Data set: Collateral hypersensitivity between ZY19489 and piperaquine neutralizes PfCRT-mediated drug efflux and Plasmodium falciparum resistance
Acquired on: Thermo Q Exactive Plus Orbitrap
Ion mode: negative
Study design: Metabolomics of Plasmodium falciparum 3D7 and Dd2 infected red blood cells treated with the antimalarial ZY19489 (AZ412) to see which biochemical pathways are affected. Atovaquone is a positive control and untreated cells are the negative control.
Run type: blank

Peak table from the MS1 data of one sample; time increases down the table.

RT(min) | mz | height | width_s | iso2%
20.03 | 497.324 | 8.2e4 | 15 | -
20.03 | 561.392 | 7.6e4 | 3 | -
20.03 | 561.143 | 7.1e4 | 2 | -
20.03 | 380.209 | 6.7e4 | 3 | -
20.03 | 401.281 | 6.5e4 | 3 | -
20.04 | 448.175 | 1.2e5 | 4 | -
20.04 | 663.331 | 1.2e5 | 3 | -
20.04 | 414.229 | 1.1e5 | 6 | -
20.04 | 612.331 | 1.1e5 | 3 | -
20.04 | 467.277 | 1.1e5 | 24 | -
20.04 | 527.203 | 9.8e4 | 3 | -
20.04 | 288.197 | 9.5e4 | 3 | -
20.04 | 347.256 | 8.2e4 | 3 | -
20.04 | 402.286 | 7.3e4 | 6 | -
20.04 | 410.292 | 7.2e4 | 11 | -
20.04 | 481.293 | 6.1e4 | 5 | -
20.04 | 276.197 | 5.7e4 | 4 | -
20.05 | 308.200 | 4.2e5 | 5 | -
20.05 | 310.197 | 1.5e5 | 4 | -
20.05 | 413.232 | 9.0e4 | 3 | -
20.05 | 336.196 | 8.7e4 | 4 | -
20.05 | 440.266 | 6.7e4 | 8 | -
20.05 | 393.271 | 6.6e4 | 3 | -
20.05 | 537.391 | 6.3e4 | 5 | -
20.05 | 313.239 | 6.1e4 | 10 | -
20.06 | 397.271 | 4.7e5 | 32 | -
20.06 | 336.255 | 3.5e5 | 9 | -
20.06 | 372.232 | 3.3e5 | 7 | -
20.06 | 318.208 | 2.8e5 | 10 | -
20.06 | 700.989 | 2.2e5 | 4 | -
20.06 | 365.318 | 1.9e5 | 6 | -
20.06 | 346.239 | 1.2e5 | 11 | -
20.06 | 474.371 | 1.2e5 | 6 | -
20.06 | 699.992 | 1.0e5 | 3 | -
20.06 | 386.235 | 9.6e4 | 5 | -
20.06 | 496.412 | 9.4e4 | 5 | -
20.06 | 267.160 | 8.8e4 | 3 | -
20.06 | 423.360 | 7.1e4 | 3 | -
20.06 | 385.344 | 6.9e4 | 5 | -
20.06 | 400.249 | 6.6e4 | 6 | -
20.06 | 265.200 | 6.2e4 | 5 | -
20.06 | 491.349 | 6.2e4 | 3 | -
20.07 | 479.386 | 4.4e5 | 6 | -
20.07 | 357.196 | 2.0e5 | 5 | -
20.07 | 403.274 | 1.8e5 | 9 | -
20.07 | 384.215 | 9.8e4 | 4 | -
20.07 | 374.229 | 9.3e4 | 7 | -
20.07 | 424.307 | 7.2e4 | 7 | -
20.07 | 350.198 | 6.6e4 | 3 | -
20.08 | 330.208 | 3.3e5 | 6 | -
20.08 | 414.261 | 1.1e5 | 6 | -
20.08 | 411.360 | 7.9e4 | 10 | -
20.08 | 366.313 | 6.7e4 | 3 | -
20.09 | 252.197 | 3.2e5 | 6 | -
20.09 | 379.261 | 2.8e5 | 35 | -
20.09 | 403.307 | 1.2e5 | 21 | -
20.09 | 389.240 | 9.8e4 | 5 | -
20.09 | 353.318 | 8.1e4 | 11 | -
20.09 | 394.279 | 7.8e4 | 9 | -
20.09 | 431.401 | 6.3e4 | 2 | -
20.10 | 437.303 | 3.7e5 | 50 | -
20.10 | 306.208 | 3.1e5 | 6 | -
20.10 | 383.329 | 2.9e5 | 5 | -
20.10 | 295.239 | 1.9e5 | 10 | -
20.10 | 439.282 | 1.8e5 | 35 | -
20.10 | 307.203 | 1.1e5 | 11 | -
20.10 | 398.275 | 1.0e5 | 14 | -
20.10 | 447.324 | 8.3e4 | 7 | -
20.10 | 430.301 | 8.0e4 | 10 | -
20.10 | 331.233 | 7.4e4 | 6 | -
20.10 | 430.293 | 6.9e4 | 6 | -
20.10 | 375.243 | 6.9e4 | 6 | -
20.10 | 454.301 | 6.7e4 | 2 | -
20.10 | 441.253 | 6.3e4 | 3 | -
20.10 | 480.316 | 6.1e4 | 5 | -
20.10 | 350.253 | 6.1e4 | 6 | -
20.11 | 359.256 | 4.6e5 | 7 | -
20.11 | 385.308 | 2.8e5 | 6 | -
20.11 | 373.235 | 1.7e5 | 9 | -
20.11 | 477.298 | 1.3e5 | 62 | -
20.11 | 358.316 | 1.0e5 | 7 | -
20.11 | 440.322 | 8.8e4 | 11 | -
20.12 | 288.218 | 3.4e5 | 5 | -
20.12 | 339.266 | 1.7e5 | 28 | -
20.12 | 525.428 | 1.3e5 | 19 | -
20.12 | 472.412 | 8.6e4 | 6 | -
20.12 | 483.308 | 8.0e4 | 15 | -
20.12 | 348.266 | 6.5e4 | 6 | -
20.12 | 283.239 | 3.9e5 | 6 | -
20.12 | 370.260 | 3.6e5 | 21 | -
20.12 | 356.281 | 1.9e5 | 7 | -
20.12 | 526.459 | 1.4e5 | 35 | -
20.12 | 464.322 | 1.1e5 | 10 | -
20.12 | 393.349 | 1.0e5 | 7 | -
20.12 | 331.240 | 7.2e4 | 6 | -
20.12 | 388.308 | 7.1e4 | 3 | -
20.12 | 305.049 | 6.8e4 | 11 | -
20.12 | 426.287 | 6.7e4 | 14 | -
20.12 | 415.260 | 6.2e4 | 5 | -
20.12 | 387.266 | 6.1e4 | 5 | -
20.13 | 359.211 | 1.6e5 | 6 | -
20.13 | 422.339 | 1.4e5 | 7 | -
20.13 | 475.225 | 9.9e4 | 6 | -
20.13 | 327.218 | 9.8e4 | 5 | -
20.13 | 429.326 | 9.7e4 | 6 | -
20.13 | 298.239 | 9.0e4 | 7 | -
20.13 | 542.454 | 8.4e4 | 30 | -
20.13 | 405.240 | 6.4e4 | 3 | -
20.13 | 424.290 | 6.3e4 | 5 | -
20.14 | 319.216 | 1.1e5 | 5 | -
20.14 | 441.407 | 7.3e4 | 7 | -
20.15 | 429.334 | 1.8e5 | 28 | -
20.15 | 386.292 | 1.7e5 | 6 | -
20.15 | 391.256 | 1.1e5 | 5 | -
20.16 | 335.271 | 4.1e5 | 14 | -
20.16 | 250.145 | 3.6e5 | 9 | -
20.16 | 422.256 | 2.9e5 | 7 | -
20.16 | 398.211 | 2.4e5 | 6 | -
20.16 | 484.376 | 2.2e5 | 6 | -
20.16 | 293.196 | 1.3e5 | 5 | -
20.16 | 527.443 | 1.1e5 | 9 | -
20.16 | 434.292 | 8.1e4 | 7 | -
20.17 | 408.276 | 4.7e5 | 7 | -
20.17 | 470.397 | 2.8e5 | 6 | -
20.17 | 451.282 | 2.0e5 | 46 | -
20.17 | 490.366 | 1.4e5 | 5 | -
20.17 | 371.234 | 1.1e5 | 6 | -
20.17 | 455.422 | 1.0e5 | 11 | -
20.17 | 306.045 | 9.0e4 | 24 | -
20.17 | 293.143 | 7.2e4 | 3 | -
20.18 | 299.190 | 4.6e5 | 5 | 39
20.18 | 527.434 | 4.0e5 | 3 | -
20.18 | 355.297 | 3.7e5 | 6 | -
20.18 | 441.298 | 2.9e5 | 8 | -
20.18 | 322.203 | 2.8e5 | 13 | -
20.18 | 253.218 | 2.8e5 | 13 | -
20.18 | 418.293 | 2.2e5 | 5 | -
20.18 | 391.261 | 2.0e5 | 30 | -
20.18 | 737.504 | 1.4e5 | 5 | -
20.18 | 326.209 | 1.1e5 | 4 | -
20.18 | 397.230 | 1.1e5 | 3 | -
20.18 | 396.234 | 9.4e4 | 3 | -
20.18 | 474.880 | 8.2e4 | 3 | -
20.18 | 333.196 | 7.5e4 | 2 | -
20.18 | 329.223 | 6.9e4 | 3 | -
20.18 | 467.386 | 6.2e4 | 6 | -
20.19 | 486.898 | 4.3e5 | 5 | -
20.19 | 432.868 | 3.4e5 | 5 | -
20.19 | 492.889 | 3.1e5 | 5 | -
20.19 | 406.261 | 2.3e5 | 42 | 28
20.19 | 318.905 | 1.9e5 | 5 | -
20.19 | 489.214 | 1.7e5 | 5 | -
20.19 | 334.180 | 1.5e5 | 6 | -
20.19 | 316.908 | 1.5e5 | 5 | -
20.19 | 466.848 | 1.2e5 | 3 | -
20.19 | 464.851 | 1.1e5 | 4 | -
20.19 | 434.865 | 8.3e4 | 2 | -
20.19 | 410.303 | 7.7e4 | 11 | -
20.19 | 448.271 | 7.3e4 | 21 | -
20.19 | 494.397 | 6.9e4 | 5 | -
20.19 | 422.311 | 6.8e4 | 5 | -
20.19 | 413.275 | 5.7e4 | 8 | -
20.20 | 266.213 | 4.1e5 | 17 | -
20.20 | 425.339 | 3.0e5 | 10 | -
20.20 | 635.549 | 2.4e5 | 5 | -
20.20 | 402.266 | 2.2e5 | 11 | -
20.20 | 548.444 | 1.2e5 | 3 | -
20.20 | 386.275 | 1.0e5 | 10 | -
20.20 | 320.902 | 8.6e4 | 3 | -
20.20 | 387.251 | 7.0e4 | 2 | -
20.21 | 344.224 | 2.4e5 | 13 | -
20.21 | 390.248 | 2.3e5 | 5 | -
20.21 | 364.261 | 1.5e5 | 6 | -
20.21 | 497.397 | 1.3e5 | 11 | -
20.21 | 440.258 | 1.1e5 | 14 | -
20.21 | 389.252 | 1.0e5 | 4 | -
20.21 | 255.197 | 1.0e5 | 14 | -
20.21 | 415.355 | 8.0e4 | 19 | -
20.21 | 493.402 | 7.3e4 | 2 | -
20.21 | 260.046 | 6.8e4 | 15 | -
20.22 | 311.198 | 9.2e4 | 5 | -
20.22 | 448.307 | 8.8e4 | 3 | -
20.22 | 466.282 | 5.9e4 | 9 | -
20.23 | 477.353 | 4.9e5 | 6 | -
20.23 | 476.357 | 2.7e5 | 6 | -
20.23 | 433.346 | 2.3e5 | 7 | -
20.23 | 254.249 | 1.6e5 | 6 | -
20.23 | 355.269 | 1.0e5 | 6 | -
20.24 | 265.181 | 5.0e5 | 5 | -
20.24 | 337.287 | 3.8e5 | 6 | -
20.24 | 515.332 | 2.4e5 | 6 | -
20.24 | 514.336 | 1.4e5 | 5 | -
20.24 | 416.302 | 7.0e4 | 6 | -
20.25 | 296.223 | 3.5e5 | 14 | -
20.25 | 264.164 | 2.3e5 | 4 | -
20.25 | 345.240 | 1.6e5 | 9 | -
20.25 | 428.285 | 1.4e5 | 11 | -
20.25 | 371.248 | 1.3e5 | 6 | -
20.25 | 517.329 | 9.7e4 | 8 | -
20.25 | 395.328 | 9.2e4 | 16 | -
20.25 | 656.561 | 8.2e4 | 4 | -
20.25 | 546.428 | 7.8e4 | 3 | -
20.25 | 449.339 | 7.3e4 | 5 | -
20.25 | 387.266 | 6.6e4 | 6 | -
20.25 | 366.285 | 6.5e4 | 3 | -
20.25 | 333.232 | 5.9e4 | 5 | -
20.26 | 439.355 | 4.6e5 | 7 | -
20.26 | 451.318 | 3.3e5 | 22 | -
20.26 | 567.439 | 2.3e5 | 5 | -
20.26 | 450.306 | 2.2e5 | 11 | -
20.26 | 320.308 | 1.5e5 | 6 | -
20.26 | 692.523 | 1.4e5 | 3 | -
20.26 | 373.263 | 1.3e5 | 5 | -
20.26 | 257.176 | 1.2e5 | 5 | -
20.26 | 403.238 | 1.1e5 | 10 | -
20.26 | 276.054 | 1.0e5 | 25 | -
20.26 | 756.499 | 8.5e4 | 2 | -
20.26 | 426.250 | 7.4e4 | 8 | -
20.26 | 341.217 | 6.9e4 | 6 | -
20.27 | 509.360 | 3.2e5 | 5 | -
20.27 | 376.250 | 2.7e5 | 14 | -
20.27 | 565.423 | 2.4e5 | 3 | -
20.27 | 513.391 | 1.7e5 | 5 | -
20.27 | 362.230 | 1.3e5 | 4 | -
20.27 | 425.259 | 1.2e5 | 7 | -
20.27 | 313.079 | 9.6e4 | 3 | -
20.27 | 345.203 | 9.0e4 | 2 | -
20.27 | 445.308 | 7.7e4 | 20 | -
20.28 | 345.248 | 4.2e5 | 10 | -
20.28 | 315.229 | 1.8e5 | 7 | -
20.28 | 455.313 | 1.8e5 | 45 | -
20.28 | 411.360 | 1.5e5 | 11 | -
20.28 | 391.297 | 1.2e5 | 7 | -
20.28 | 562.423 | 1.1e5 | 5 | -
20.28 | 495.308 | 9.8e4 | 46 | -
20.28 | 375.251 | 8.8e4 | 5 | -
20.28 | 410.275 | 7.6e4 | 3 | -
20.29 | 465.370 | 4.9e5 | 5 | -
20.29 | 328.250 | 4.4e5 | 10 | -
20.29 | 405.277 | 3.7e5 | 27 | -
20.29 | 288.218 | 3.7e5 | 6 | -
20.29 | 479.313 | 2.9e5 | 62 | -
20.29 | 295.239 | 2.7e5 | 5 | -
20.29 | 335.235 | 2.6e5 | 7 | -
20.29 | 365.318 | 2.5e5 | 5 | -
20.29 | 250.182 | 1.9e5 | 15 | -
20.29 | 417.276 | 1.6e5 | 47 | -
20.29 | 415.282 | 1.6e5 | 30 | -
20.29 | 527.407 | 1.3e5 | 3 | -
20.29 | 269.213 | 1.1e5 | 5 | -
20.29 | 366.277 | 9.6e4 | 9 | -
20.29 | 264.034 | 9.6e4 | 37 | -
20.29 | 269.249 | 9.2e4 | 23 | -
20.29 | 327.266 | 9.2e4 | 7 | -
20.29 | 430.281 | 9.0e4 | 15 | -
20.29 | 503.313 | 8.5e4 | 58 | -
20.29 | 681.298 | 8.3e4 | 7 | -
20.29 | 385.234 | 8.2e4 | 3 | -
20.29 | 388.250 | 8.0e4 | 19 | -
20.29 | 440.302 | 7.9e4 | 6 | -
20.29 | 491.386 | 7.7e4 | 4 | -
20.29 | 441.261 | 7.5e4 | 6 | -
20.29 | 331.233 | 7.5e4 | 6 | -
20.29 | 321.204 | 7.2e4 | 6 | -
20.29 | 452.266 | 6.7e4 | 7 | -
20.29 | 426.299 | 6.6e4 | 7 | -
20.29 | 260.046 | 6.5e4 | 3 | -
20.29 | 386.235 | 6.4e4 | 5 | -
20.29 | 471.344 | 6.0e4 | 6 | -
20.30 | 372.287 | 4.4e5 | 6 | -
20.30 | 467.313 | 2.6e5 | 14 | -
20.30 | 431.292 | 1.7e5 | 17 | -
20.30 | 351.302 | 1.7e5 | 5 | -
20.30 | 447.287 | 1.4e5 | 60 | -
20.30 | 454.355 | 1.2e5 | 5 | -
20.30 | 349.222 | 1.2e5 | 11 | -
20.30 | 350.217 | 1.1e5 | 3 | -
20.30 | 327.218 | 1.0e5 | 5 | -
20.30 | 342.265 | 8.5e4 | 6 | -
20.30 | 388.227 | 8.4e4 | 5 | -
20.30 | 398.311 | 7.9e4 | 2 | -
20.30 | 356.264 | 7.4e4 | 7 | -
20.30 | 420.240 | 6.8e4 | 5 | -
20.30 | 443.350 | 6.7e4 | 7 | -
20.30 | 265.030 | 5.7e4 | 4 | -
20.31 | 258.198 | 2.7e5 | 5 | -
20.31 | 273.227 | 8.6e4 | 4 | -
20.31 | 574.958 | 8.1e4 | 2 | -
20.31 | 416.245 | 7.7e4 | 19 | -
20.31 | 521.324 | 6.6e4 | 39 | -
20.32 | 320.200 | 4.0e5 | 9 | -
20.32 | 439.274 | 1.4e5 | 6 | -
20.32 | 322.197 | 1.4e5 | 9 | -
20.32 | 350.307 | 1.2e5 | 4 | -
20.32 | 387.324 | 1.2e5 | 13 | -
20.32 | 616.545 | 1.1e5 | 8 | -
20.32 | 408.324 | 1.1e5 | 9 | -
20.32 | 511.376 | 1.1e5 | 14 | -
20.32 | 426.323 | 1.0e5 | 6 | -
20.32 | 466.293 | 9.7e4 | 5 | -
20.32 | 459.288 | 9.2e4 | 56 | -
20.32 | 443.269 | 8.9e4 | 8 | -
20.32 | 408.295 | 8.7e4 | 9 | -
20.32 | 428.277 | 8.5e4 | 5 | -
20.32 | 308.200 | 7.4e4 | 3 | -
20.32 | 435.324 | 5.6e4 | 3 | -
20.32 | 479.386 | 4.7e5 | 7 | -
20.32 | 365.281 | 4.4e5 | 13 | -
20.32 | 401.258 | 3.2e5 | 6 | -
20.32 | 432.276 | 1.8e5 | 7 | -
20.32 | 358.239 | 1.3e5 | 7 | -
20.32 | 455.277 | 9.2e4 | 4 | -
20.32 | 274.145 | 8.4e4 | 3 | -
20.32 | 403.255 | 8.2e4 | 4 | -
20.32 | 394.224 | 7.5e4 | 6 | -
20.33 | 398.234 | 1.3e5 | 5 | -
20.33 | 397.237 | 9.6e4 | 4 | -
20.33 | 398.219 | 9.2e4 | 3 | -
20.33 | 393.248 | 8.0e4 | 8 | -
20.33 | 301.250 | 7.4e4 | 4 | -
20.34 | 368.200 | 1.3e5 | 5 | -
20.34 | 372.232 | 6.3e4 | 5 | -
20.35 | 464.302 | 4.4e5 | 6 | 32
20.35 | 495.381 | 9.5e4 | 16 | -
20.35 | 346.251 | 8.8e4 | 5 | -
20.36 | 281.224 | 3.5e5 | 6 | -
20.36 | 294.208 | 3.4e5 | 6 | -
20.36 | 291.161 | 2.5e5 | 6 | -
20.36 | 263.166 | 2.3e5 | 6 | -
20.36 | 571.166 | 1.9e5 | 5 | -
20.36 | 413.198 | 1.1e5 | 5 | -
20.36 | 268.229 | 8.9e4 | 5 | -
20.36 | 315.255 | 8.7e4 | 2 | -
20.36 | 373.250 | 8.5e4 | 11 | -
20.36 | 346.239 | 8.4e4 | 17 | -
20.36 | 323.271 | 8.0e4 | 3 | -
20.36 | 383.264 | 7.9e4 | 10 | -
20.36 | 265.192 | 7.9e4 | 5 | -
20.37 | 338.271 | 3.2e5 | 9 | -
20.37 | 424.344 | 2.8e5 | 7 | -
20.37 | 294.244 | 2.2e5 | 5 | -
20.37 | 492.407 | 2.2e5 | 14 | -
20.37 | 361.250 | 2.1e5 | 13 | -
20.37 | 387.287 | 1.7e5 | 16 | -
20.37 | 370.345 | 1.7e5 | 5 | -
20.37 | 469.438 | 1.5e5 | 18 | -
20.37 | 313.239 | 1.3e5 | 7 | -
20.37 | 784.515 | 1.3e5 | 70 | -
20.37 | 448.308 | 1.1e5 | 6 | -
20.37 | 416.265 | 1.1e5 | 7 | -
20.37 | 367.213 | 1.0e5 | 5 | -
20.37 | 386.292 | 9.6e4 | 7 | -
20.37 | 254.249 | 9.0e4 | 7 | -
20.37 | 457.285 | 7.8e4 | 17 | -
20.37 | 482.332 | 7.0e4 | 9 | -
20.37 | 474.263 | 6.9e4 | 3 | -
20.37 | 489.298 | 6.8e4 | 27 | -
20.37 | 313.214 | 6.7e4 | 8 | -
20.37 | 761.583 | 6.1e4 | 5 | -
20.38 | 429.370 | 2.2e5 | 10 | -
20.38 | 329.282 | 1.8e5 | 14 | -
20.38 | 497.324 | 8.6e4 | 55 | -
20.38 | 442.293 | 6.5e4 | 4 | -
20.38 | 462.306 | 5.6e4 | 3 | -
20.38 | 429.253 | 5.6e4 | 4 | -
20.39 | 453.298 | 3.9e5 | 7 | -
20.39 | 484.376 | 2.7e5 | 6 | -
20.39 | 285.208 | 1.9e5 | 6 | -
20.39 | 378.266 | 1.8e5 | 9 | -
20.39 | 377.258 | 1.1e5 | 7 | -
20.39 | 275.166 | 1.0e5 | 3 | -
20.39 | 508.413 | 1.0e5 | 4 | -
20.39 | 447.336 | 9.0e4 | 5 | -
20.39 | 523.376 | 8.1e4 | 10 | -
20.39 | 496.413 | 8.1e4 | 7 | -
20.39 | 377.281 | 8.0e4 | 40 | -
20.39 | 460.332 | 7.8e4 | 2 | -
20.39 | 391.297 | 6.1e4 | 5 | -
20.39 | 302.198 | 6.1e4 | 5 | -
20.39 | 415.355 | 5.9e4 | 7 | -
20.40 | 434.292 | 1.7e5 | 7 | -
20.40 | 332.201 | 1.4e5 | 5 | -
20.40 | 445.321 | 1.3e5 | 9 | -
20.40 | 747.520 | 1.2e5 | 67 | -
20.40 | 341.282 | 1.2e5 | 13 | -
20.40 | 430.301 | 1.0e5 | 16 | -
20.40 | 307.203 | 8.9e4 | 4 | -
20.40 | 480.345 | 7.3e4 | 12 | -
20.40 | 443.328 | 7.0e4 | 3 | -
20.40 | 380.329 | 6.9e4 | 3 | -
20.40 | 353.318 | 6.7e4 | 7 | -
20.41 | 370.264 | 3.5e5 | 5 | -
20.41 | 556.470 | 1.7e5 | 6 | -
20.41 | 334.287 | 1.6e5 | 5 | -
20.41 | 386.271 | 1.3e5 | 9 | -
20.41 | 388.227 | 7.7e4 | 4 | -
20.41 | 343.297 | 7.6e4 | 6 | -
20.41 | 381.248 | 7.4e4 | 3 | -
20.41 | 612.570 | 6.7e4 | 5 | -
20.41 | 423.295 | 6.4e4 | 4 | -
